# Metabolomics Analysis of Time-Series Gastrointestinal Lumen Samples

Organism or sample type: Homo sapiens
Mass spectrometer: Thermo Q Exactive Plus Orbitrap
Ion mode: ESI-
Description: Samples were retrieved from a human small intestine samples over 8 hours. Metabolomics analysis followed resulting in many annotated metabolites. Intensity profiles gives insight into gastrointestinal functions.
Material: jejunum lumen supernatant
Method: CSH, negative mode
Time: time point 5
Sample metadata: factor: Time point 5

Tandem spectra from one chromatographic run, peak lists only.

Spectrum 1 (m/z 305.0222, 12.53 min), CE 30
[198.1296:5]
[141.0505:1]
[141.0154:100]

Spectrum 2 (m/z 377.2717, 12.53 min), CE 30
[309.6161:99]
[289.4591:90]
[111.6832:88]
[106.7892:100]
[105.0924:77]
[102.9541:94]
[93.2313:98]
[75.7874:83]

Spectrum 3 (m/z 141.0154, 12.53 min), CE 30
[138.0156:94]
[132.8949:89]
[129.0925:89]
[125.8421:93]
[117.8429:80]
[112.8558:77]
[111.0820:100]
[107.9322:92]
[105.8680:87]
[76.0535:94]

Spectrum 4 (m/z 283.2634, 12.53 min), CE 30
[283.2634:100]
[118.9681:3]

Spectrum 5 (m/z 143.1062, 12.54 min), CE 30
[143.1061:100]
[94.1575:5]

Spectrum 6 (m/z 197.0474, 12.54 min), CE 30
[182.0041:13]
[154.9463:18]
[139.0058:44]
[115.0750:100]
[115.0387:47]
[102.8552:9]

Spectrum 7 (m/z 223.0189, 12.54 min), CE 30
[199.3317:2]
[199.3153:1]
[141.0154:100]

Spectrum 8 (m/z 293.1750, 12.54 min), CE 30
[293.1765:40]
[249.1850:23]
[236.1043:95]
[236.0776:4]
[221.1536:100]
[220.1458:38]
[203.1655:2]
[193.1584:54]
[192.1138:12]
[136.0879:4]
[92.9265:3]
[71.0124:4]

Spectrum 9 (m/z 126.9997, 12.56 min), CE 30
[124.7277:100]

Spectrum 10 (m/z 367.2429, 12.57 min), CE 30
[250.1262:29]
[217.0035:30]
[202.9865:29]
[198.0365:100]
[180.1179:24]
[112.9528:25]
[99.1051:24]

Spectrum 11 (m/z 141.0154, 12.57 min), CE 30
[134.0904:76]
[131.1440:77]
[120.1053:100]
[117.8479:81]
[102.8486:82]
[97.0117:88]
[83.9163:79]
[82.9119:89]
[80.0616:92]
[77.8784:85]
[77.0542:88]

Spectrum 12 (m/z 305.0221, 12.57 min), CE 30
[198.1265:5]
[141.0154:100]

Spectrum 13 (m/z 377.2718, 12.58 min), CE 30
[203.1658:100]
[150.5044:92]
[104.5242:72]
[98.9463:76]
[76.9374:76]
[76.6395:79]
[75.6197:78]
[73.1359:68]

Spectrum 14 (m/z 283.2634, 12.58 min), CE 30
[283.2634:100]
[118.9678:3]

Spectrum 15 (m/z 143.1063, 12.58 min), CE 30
[143.1064:100]
[77.1298:4]

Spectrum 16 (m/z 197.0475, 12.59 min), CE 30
[139.0056:68]
[115.0748:100]
[115.0386:50]

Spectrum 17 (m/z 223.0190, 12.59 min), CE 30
[141.0154:100]

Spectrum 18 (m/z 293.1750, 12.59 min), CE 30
[293.1760:31]
[249.1848:23]
[236.1043:99]
[221.1536:100]
[220.1458:36]
[193.1585:54]
[192.1147:13]
[136.0880:7]
[94.9235:4]
[92.9263:3]
[71.0122:4]

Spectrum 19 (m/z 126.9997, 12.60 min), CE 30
[115.8292:78]
[114.1487:89]
[104.7433:100]
[100.4084:94]
[94.5767:80]

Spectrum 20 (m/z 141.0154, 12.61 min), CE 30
[100.8254:82]
[96.9401:87]
[85.0270:100]

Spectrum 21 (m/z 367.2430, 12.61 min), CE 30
[324.2813:19]
[322.0974:19]
[304.2059:28]
[202.9868:38]
[198.0303:100]
[175.8095:18]
[148.8982:18]
[96.9153:16]
[80.0725:20]

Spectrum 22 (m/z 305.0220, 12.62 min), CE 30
[141.0515:1]
[141.0154:100]

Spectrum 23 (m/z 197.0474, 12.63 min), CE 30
[154.9461:42]
[139.0059:43]
[115.0746:100]
[115.0391:57]

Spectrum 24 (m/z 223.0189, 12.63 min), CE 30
[141.0525:3]
[141.0154:100]
[99.0048:3]

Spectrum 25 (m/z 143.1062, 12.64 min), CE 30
[143.1062:100]
[123.1224:5]
[88.2096:5]
[80.5082:5]

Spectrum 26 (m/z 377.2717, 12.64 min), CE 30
[203.1770:100]
[203.1561:74]
[183.6739:79]
[179.4608:90]
[86.1365:94]

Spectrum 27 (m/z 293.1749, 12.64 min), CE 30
[293.1764:36]
[259.8521:2]
[249.1850:21]
[236.1044:100]
[221.1535:88]
[221.1311:4]
[220.1460:38]
[219.2643:2]
[193.1587:57]
[192.1145:14]
[136.0881:8]
[99.0231:2]
[94.9232:3]
[71.0122:5]

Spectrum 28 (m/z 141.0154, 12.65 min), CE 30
[102.7773:94]
[91.1404:100]

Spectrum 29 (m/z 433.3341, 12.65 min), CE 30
[373.3138:40]
[331.2664:100]
[308.9184:24]
[244.9729:27]
[237.7435:26]
[225.0984:22]
[118.9682:50]
[105.8660:23]
[104.9525:45]

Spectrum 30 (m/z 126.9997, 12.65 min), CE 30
[90.0488:100]
[85.1774:85]

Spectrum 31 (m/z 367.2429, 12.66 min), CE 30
[243.0061:69]
[237.0303:79]
[235.1914:76]
[203.1690:100]
[202.9876:98]
[202.0381:79]
[198.2302:76]
[133.1729:65]
[83.0376:64]

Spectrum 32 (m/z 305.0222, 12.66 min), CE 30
[197.0638:5]
[141.0504:2]
[141.0154:100]
[94.9235:1]
[72.9915:1]

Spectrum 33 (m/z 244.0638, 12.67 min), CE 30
[186.1121:2]
[184.0422:100]
[166.0317:12]
[115.9190:10]

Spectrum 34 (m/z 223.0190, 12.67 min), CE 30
[141.0497:1]
[141.0154:100]
[99.0051:1]

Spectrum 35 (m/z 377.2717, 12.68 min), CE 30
[372.9341:78]
[244.1694:79]
[130.9507:100]
[72.8827:77]

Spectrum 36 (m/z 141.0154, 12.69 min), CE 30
[129.1002:83]
[123.3719:82]
[77.7576:100]
[75.1134:76]

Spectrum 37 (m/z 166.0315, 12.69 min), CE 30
[166.0327:89]
[164.0165:43]
[148.9727:17]
[148.0213:100]
[122.0231:23]
[94.9792:26]
[76.9685:80]
[75.9606:23]

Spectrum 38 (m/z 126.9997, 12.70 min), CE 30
[108.0121:100]

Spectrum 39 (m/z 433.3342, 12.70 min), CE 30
[415.5720:19]
[290.2236:17]
[118.9679:100]
[104.9527:65]
[97.6054:15]

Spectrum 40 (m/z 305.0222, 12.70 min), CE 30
[198.1739:1]
[141.0418:1]
[141.0154:100]

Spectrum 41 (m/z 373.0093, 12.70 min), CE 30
[223.0186:2]
[209.0035:5]
[141.0154:76]
[126.9997:100]

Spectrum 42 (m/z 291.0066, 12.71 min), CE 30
[141.0153:50]
[126.9997:100]

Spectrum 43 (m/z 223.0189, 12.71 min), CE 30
[141.0506:2]
[141.0154:100]
[99.0047:1]

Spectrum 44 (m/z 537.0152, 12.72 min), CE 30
[373.0080:1]
[305.0224:6]
[304.2028:1]
[291.0070:14]
[223.0190:10]
[209.0033:12]
[141.0513:1]
[141.0154:100]
[126.9997:80]

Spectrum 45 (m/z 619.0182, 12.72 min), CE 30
[387.0276:2]
[373.0100:5]
[331.0017:1]
[305.0226:12]
[304.2047:2]
[291.0064:15]
[263.0095:1]
[248.9980:1]
[223.0189:14]
[209.0029:11]
[141.0520:1]
[141.0154:100]
[126.9997:68]

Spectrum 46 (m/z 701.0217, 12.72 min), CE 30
[387.0261:6]
[373.0096:8]
[305.0225:16]
[291.0072:17]
[275.7979:1]
[271.9329:1]
[263.0120:3]
[248.9945:2]
[223.0193:15]
[209.0031:11]
[193.2400:1]
[141.0511:2]
[141.0154:100]
[126.9997:52]

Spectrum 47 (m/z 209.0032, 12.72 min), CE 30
[191.0559:3]
[166.9830:6]
[141.0154:22]
[127.0363:2]
[126.9997:100]
[99.0048:1]
[94.9790:1]
[84.9896:3]
[76.9687:5]

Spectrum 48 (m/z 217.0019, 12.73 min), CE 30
[217.0018:81]
[174.9910:100]
[156.9422:2]
[132.9804:5]
[89.9444:1]

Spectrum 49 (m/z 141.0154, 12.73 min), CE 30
[100.4124:100]
[77.8548:89]

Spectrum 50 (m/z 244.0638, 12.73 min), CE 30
[184.0423:100]
[166.0318:8]
[138.9506:2]
[115.9192:9]

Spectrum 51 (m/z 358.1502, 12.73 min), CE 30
[298.1292:55]
[203.1587:2]
[184.0423:100]
[166.0320:13]
[133.8804:2]

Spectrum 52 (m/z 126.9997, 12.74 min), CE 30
[70.2855:100]

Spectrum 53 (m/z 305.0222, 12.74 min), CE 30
[198.1907:2]
[141.0505:5]
[141.0154:100]
[99.0047:3]

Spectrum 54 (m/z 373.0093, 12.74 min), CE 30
[343.7235:3]
[141.0522:4]
[141.0155:62]
[126.9998:100]

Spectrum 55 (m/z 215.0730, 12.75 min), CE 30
[215.0727:100]
[196.9931:1]
[172.9560:3]
[159.0106:1]
[154.9458:15]
[149.1155:12]
[147.0990:7]
[143.9989:1]
[142.9957:1]
[138.0384:2]
[93.1317:1]
[93.0522:2]
[92.0488:1]

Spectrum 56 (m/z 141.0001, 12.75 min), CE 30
[129.5288:97]
[95.4489:97]
[89.1456:82]
[86.3814:100]
[85.2047:95]
[77.6634:96]
[73.7552:100]

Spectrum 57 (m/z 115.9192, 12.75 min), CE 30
[115.9192:100]
[99.9245:27]
[99.0043:2]

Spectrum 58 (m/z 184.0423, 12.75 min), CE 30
[184.0422:100]
[182.0265:1]
[166.0316:10]
[125.0829:1]
[94.9791:4]
[80.0011:1]
[76.9683:4]

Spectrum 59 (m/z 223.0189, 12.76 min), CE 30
[141.0519:3]
[141.0154:100]
[99.0051:4]

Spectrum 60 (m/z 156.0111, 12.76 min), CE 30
[156.0110:100]
[127.9013:1]
[113.9244:2]
[92.0490:50]
[79.9795:5]
[78.9719:1]
[72.9136:1]

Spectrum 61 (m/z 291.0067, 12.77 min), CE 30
[201.3288:7]
[141.0157:44]
[128.1305:5]
[126.9996:100]
[122.1957:4]
[85.4192:4]

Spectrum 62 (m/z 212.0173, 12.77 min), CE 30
[156.0109:24]
[148.1117:100]
[146.0959:47]
[140.9999:30]
[136.0421:24]
[92.0490:31]

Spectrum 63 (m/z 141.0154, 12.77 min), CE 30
[86.4734:100]
[78.1240:94]

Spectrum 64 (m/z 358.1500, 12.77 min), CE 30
[348.9462:6]
[298.1288:65]
[241.8277:6]
[184.0419:100]
[181.1031:7]
[166.0315:11]
[157.0851:6]
[152.1547:6]

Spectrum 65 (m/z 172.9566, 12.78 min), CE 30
[172.9565:22]
[154.9459:100]

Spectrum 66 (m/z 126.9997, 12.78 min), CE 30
[105.7447:100]
[71.9046:86]

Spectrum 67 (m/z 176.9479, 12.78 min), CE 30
[176.9478:18]
[158.9375:8]
[156.9415:100]
[94.9790:3]

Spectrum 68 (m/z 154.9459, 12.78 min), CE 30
[154.9459:100]
[134.9742:17]
[120.0067:2]
[85.0477:2]
[73.0281:4]
[72.9916:27]
[71.8797:2]

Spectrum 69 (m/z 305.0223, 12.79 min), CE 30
[222.9337:2]
[201.2196:3]
[141.0517:6]
[141.0154:100]
[99.0051:3]

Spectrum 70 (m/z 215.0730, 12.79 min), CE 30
[215.0727:100]
[196.9925:1]
[178.9429:1]
[172.9557:2]
[159.0100:1]
[154.9459:15]
[149.1152:13]
[147.0988:5]
[143.9986:1]
[142.9957:1]
[138.0379:1]
[133.8229:1]
[93.0522:1]
[92.0490:1]

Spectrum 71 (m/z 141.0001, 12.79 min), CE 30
[91.2087:100]
[72.9616:93]

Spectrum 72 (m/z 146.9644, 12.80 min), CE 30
[132.2436:99]
[109.6444:95]
[109.0093:92]
[80.6317:100]
[72.4995:92]

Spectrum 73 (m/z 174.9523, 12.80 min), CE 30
[174.9521:19]
[172.9568:13]
[156.9416:41]
[154.9459:100]

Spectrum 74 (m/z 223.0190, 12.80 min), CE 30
[203.9826:1]
[141.0515:2]
[141.0154:100]
[109.1276:1]
[99.0048:2]
[77.0745:1]

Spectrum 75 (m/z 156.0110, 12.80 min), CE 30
[156.0110:100]
[92.0490:49]
[90.9869:1]
[79.9793:2]
[78.9717:2]

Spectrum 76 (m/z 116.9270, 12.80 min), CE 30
[116.9262:100]
[111.2624:1]
[99.9242:28]

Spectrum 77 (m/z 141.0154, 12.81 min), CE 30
[126.9477:100]
[82.0698:94]
[71.2627:87]

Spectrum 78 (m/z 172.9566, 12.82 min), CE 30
[172.9565:19]
[154.9458:100]
[76.9685:2]

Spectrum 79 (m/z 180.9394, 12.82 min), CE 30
[180.9393:42]
[166.1245:1]
[160.9329:100]
[99.0048:5]
[98.9708:10]

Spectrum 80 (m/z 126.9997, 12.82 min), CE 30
[126.9037:100]

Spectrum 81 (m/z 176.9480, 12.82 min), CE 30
[176.9478:18]
[174.9533:1]
[158.9373:7]
[156.9732:1]
[156.9415:100]
[94.9792:2]

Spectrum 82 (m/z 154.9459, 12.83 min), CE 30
[154.9459:100]
[140.9913:1]
[134.9741:10]
[72.9917:20]

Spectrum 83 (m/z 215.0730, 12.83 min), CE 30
[215.0727:100]
[196.9924:3]
[178.9433:3]
[176.9471:2]
[172.9564:3]
[159.0098:1]
[154.9458:24]
[149.1150:13]
[147.0991:5]
[143.9989:2]
[138.0378:1]
[93.0522:2]
[92.0488:1]
[88.9746:1]

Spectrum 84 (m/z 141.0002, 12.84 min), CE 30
[85.6897:90]
[71.4413:99]
[70.9853:100]

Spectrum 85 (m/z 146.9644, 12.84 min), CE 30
[133.2326:86]
[99.1369:100]
[83.2626:99]

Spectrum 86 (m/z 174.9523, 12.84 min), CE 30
[174.9522:19]
[172.9565:14]
[156.9417:38]
[154.9459:100]
[76.9687:1]

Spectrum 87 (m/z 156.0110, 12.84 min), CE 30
[156.0110:100]
[93.0334:1]
[92.0490:46]
[85.9053:1]
[79.9795:4]
[78.9719:2]

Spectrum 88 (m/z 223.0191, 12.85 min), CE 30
[202.9439:3]
[141.0154:100]
[140.9822:2]
[99.0043:2]

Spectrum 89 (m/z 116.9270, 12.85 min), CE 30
[116.9264:100]
[99.9242:28]
[79.0819:1]

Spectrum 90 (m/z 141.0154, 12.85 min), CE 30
[111.0042:100]
[77.8416:92]

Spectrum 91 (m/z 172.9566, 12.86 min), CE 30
[172.9566:19]
[154.9758:1]
[154.9459:100]
[76.9684:2]
